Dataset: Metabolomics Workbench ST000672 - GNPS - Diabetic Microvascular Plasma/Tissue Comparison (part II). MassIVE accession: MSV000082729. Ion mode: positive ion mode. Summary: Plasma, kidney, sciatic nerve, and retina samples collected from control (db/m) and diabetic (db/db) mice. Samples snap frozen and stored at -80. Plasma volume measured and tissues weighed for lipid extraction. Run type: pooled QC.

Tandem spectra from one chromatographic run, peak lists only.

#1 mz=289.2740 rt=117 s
mz|RA
55.059|51
57.072|52
59.064|21
71.097|23
85.101|13
88.111|65
106.081|100
272.185|46

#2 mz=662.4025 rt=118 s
mz|RA
184.074|8
397.300|1
419.283|5
479.335|13
499.200|1
499.222|1
521.367|1
543.273|7
585.305|1
602.341|4
602.360|2
603.328|15
660.303|1
662.406|100

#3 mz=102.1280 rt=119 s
mz|RA
60.047|42
60.084|29
74.098|1
102.129|100

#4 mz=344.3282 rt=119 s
mz|RA
59.063|17
88.113|4
98.984|17
152.061|4
153.071|5
174.991|14
215.028|7
233.038|6
251.003|17
326.043|4
327.009|26
327.079|100
327.203|12
344.325|26

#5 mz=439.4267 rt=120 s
mz|RA
88.113|19
266.284|22
267.288|100
284.293|10
285.296|51
319.191|7
364.255|5
365.270|9
376.318|8
386.321|6
396.248|8
421.291|55
437.897|5
439.429|14

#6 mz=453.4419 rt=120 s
mz|RA
59.068|3
83.088|2
100.113|46
102.123|5
102.132|11
184.073|3
239.149|10
335.291|2
336.325|10
353.335|7
354.332|12
393.195|2
409.208|25
453.444|100

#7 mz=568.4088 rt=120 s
mz|RA
104.107|3
184.073|14
492.345|8
510.357|100

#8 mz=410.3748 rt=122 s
mz|RA
59.062|30
88.112|2
91.058|1
100.114|3
135.042|1
161.099|2
309.152|2
336.248|1
336.267|1
352.338|1
369.203|3
393.246|1
393.300|2
410.374|100

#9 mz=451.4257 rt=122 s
mz|RA
83.084|5
100.113|31
124.998|3
177.168|3
184.070|12
256.189|4
317.286|4
335.299|21
335.310|8
352.322|100
434.218|5
451.426|93

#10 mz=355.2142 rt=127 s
mz|RA
245.223|2
263.237|3
295.194|100
313.202|3
355.216|13

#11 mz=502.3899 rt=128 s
mz|RA
88.114|15
100.113|52
133.101|9
361.274|24
368.202|29
369.353|9
382.221|14
441.210|15
442.233|38
443.253|40
443.308|10
485.320|8
485.406|10
502.384|100

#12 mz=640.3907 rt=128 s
mz|RA
146.982|4
184.073|6
318.267|2
457.336|5
463.343|11
483.372|4
499.357|9
580.312|3
580.482|3
581.318|23
604.360|5
605.404|9
622.407|3
640.392|100

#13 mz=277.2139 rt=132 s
mz|RA
98.974|27
157.018|42
158.991|9
159.028|4
179.105|12
217.032|9
221.119|2
235.170|100
277.216|83

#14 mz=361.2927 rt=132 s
mz|RA
163.072|2
164.075|2
240.983|1
279.218|1
287.257|4
295.195|1
301.213|31
320.260|1
344.144|1
361.294|100

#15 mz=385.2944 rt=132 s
mz|RA
59.064|5
88.116|2
99.068|1
186.009|1
197.115|1
289.947|2
311.255|2
325.211|2
367.335|2
385.293|100

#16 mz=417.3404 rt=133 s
mz|RA
279.222|9
295.197|21
296.198|35
297.198|100
315.212|6
337.304|13
339.285|6
354.335|7
356.224|6
357.212|15
357.243|29
399.274|7
399.334|7
417.345|10

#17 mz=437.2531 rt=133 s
mz|RA
250.183|2
256.966|4
295.196|51
295.234|5
313.201|4
336.200|2
336.227|5
336.248|5
355.222|10
377.197|100
377.245|2
377.305|3
395.215|6
420.299|3

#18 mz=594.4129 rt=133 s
mz|RA
124.999|2
184.072|44
185.074|2
436.249|2
453.313|1
453.325|2
453.372|1
482.362|18
534.192|1
534.328|2
553.448|1
577.148|1
592.508|3
594.412|100

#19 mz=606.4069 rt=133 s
mz|RA
184.074|100
339.290|16
423.315|10
447.351|4
465.356|6
487.279|19
546.313|21
546.340|86
547.269|5
547.285|8
547.309|5
548.308|6
571.323|6
588.372|5

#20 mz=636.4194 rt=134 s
mz|RA
137.058|4
180.099|2
184.074|50
341.306|19
477.356|100
495.366|9
516.218|3
526.223|3
576.401|5
595.495|4
618.375|40
618.416|3
619.357|5
634.418|3

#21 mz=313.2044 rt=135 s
mz|RA
91.055|45
149.022|60
205.088|16
239.073|4
295.194|100
295.221|2
296.197|4

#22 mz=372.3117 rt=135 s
mz|RA
59.063|10
81.070|11
109.100|10
123.117|11
147.117|9
161.133|10
175.145|10
245.227|55
263.237|100
283.265|38
337.273|76
355.106|20
355.286|54
372.315|59

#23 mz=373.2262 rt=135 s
mz|RA
59.063|21
67.059|11
245.235|11
246.230|41
263.235|28
264.240|100
295.192|61
320.289|17
338.272|88
338.314|17
356.116|17
356.124|30
356.286|73
356.325|26

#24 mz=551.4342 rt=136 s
mz|RA
184.072|9
185.078|7
295.194|100
313.210|7
431.151|4
491.126|3
551.434|71

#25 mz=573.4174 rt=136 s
mz|RA
256.957|2
317.181|4
453.187|60
453.222|2
471.205|5
513.213|8
513.237|4
513.271|2
513.305|5
573.418|100

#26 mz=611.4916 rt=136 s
mz|RA
184.073|33
185.076|6
295.193|86
313.211|2
506.360|7
524.370|100
524.828|4
551.323|2
551.436|73
553.236|4
593.340|4

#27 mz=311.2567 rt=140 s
mz|RA
126.064|4
126.105|4
135.045|5
168.083|4
171.109|4
182.116|5
184.075|5
221.120|4
224.154|4
253.170|12
276.203|10
294.184|13
294.211|10
311.256|100

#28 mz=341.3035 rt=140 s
mz|RA
59.065|15
69.068|12
91.056|23
95.083|14
152.069|18
165.065|25
168.062|19
228.097|40
229.046|88
247.049|15
281.252|12
282.173|24
323.211|69
341.299|100

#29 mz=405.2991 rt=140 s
mz|RA
59.058|1
95.089|1
173.133|9
184.074|11
201.170|14
203.183|8
313.250|22
322.231|10
345.223|16
364.094|8
387.285|8
405.299|100

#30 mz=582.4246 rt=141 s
mz|RA
104.108|2
184.073|11
506.361|7
524.371|100
582.423|12
